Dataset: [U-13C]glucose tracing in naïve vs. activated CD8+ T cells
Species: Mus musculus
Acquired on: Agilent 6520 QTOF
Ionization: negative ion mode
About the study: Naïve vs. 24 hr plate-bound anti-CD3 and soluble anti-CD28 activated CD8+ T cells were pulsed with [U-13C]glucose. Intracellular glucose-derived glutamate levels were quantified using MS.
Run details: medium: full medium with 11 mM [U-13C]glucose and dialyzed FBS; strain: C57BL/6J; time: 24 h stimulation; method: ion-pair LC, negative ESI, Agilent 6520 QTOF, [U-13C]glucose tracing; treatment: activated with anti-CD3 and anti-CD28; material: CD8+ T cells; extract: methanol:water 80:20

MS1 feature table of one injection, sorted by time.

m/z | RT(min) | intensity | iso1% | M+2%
209.001 | 0.07 | 1.4e3 | - | -
305.017 | 0.08 | 1.2e3 | - | -
231.002 | 0.08 | 1.2e3 | - | -
295.000 | 0.09 | 1.4e3 | - | -
180.987 | 0.10 | 1.4e3 | - | -
337.016 | 0.10 | 1.2e3 | - | -
247.002 | 0.13 | 1.3e3 | - | -
375.005 | 0.15 | 1.4e3 | - | -
199.806 | 0.15 | 2.1e3 | - | -
309.000 | 0.16 | 1.7e3 | - | -
307.001 | 0.18 | 1.2e3 | - | -
391.010 | 0.19 | 1.2e3 | - | -
321.010 | 0.19 | 1.3e3 | - | -
307.006 | 0.19 | 1.3e3 | - | -
379.000 | 0.20 | 1.4e3 | - | -
319.005 | 0.20 | 1.3e3 | - | -
437.015 | 0.20 | 1.3e3 | - | -
363.010 | 0.20 | 1.3e3 | - | -
327.001 | 0.21 | 1.4e3 | - | -
375.010 | 0.21 | 1.4e3 | - | -
405.014 | 0.21 | 1.3e3 | - | -
307.001 | 0.22 | 1.3e3 | - | -
423.011 | 0.22 | 1.4e3 | - | -
280.997 | 0.22 | 1.2e3 | - | -
317.006 | 0.22 | 1.2e3 | - | -
244.995 | 0.23 | 2.2e3 | - | -
218.994 | 0.23 | 1.3e3 | - | -
187.046 | 0.23 | 1.3e3 | - | -
259.004 | 0.24 | 2.2e3 | - | -
247.002 | 0.24 | 1.5e3 | - | -
331.004 | 0.24 | 1.2e3 | - | -
423.012 | 0.24 | 1.3e3 | - | -
345.005 | 0.24 | 1.2e3 | - | -
301.007 | 0.24 | 1.3e3 | - | -
401.013 | 0.24 | 1.2e3 | - | -
244.997 | 0.25 | 2.0e3 | - | -
276.998 | 0.25 | 1.8e3 | - | -
180.988 | 0.25 | 1.6e3 | - | -
379.007 | 0.26 | 1.2e3 | - | -
269.002 | 0.26 | 1.3e3 | - | -
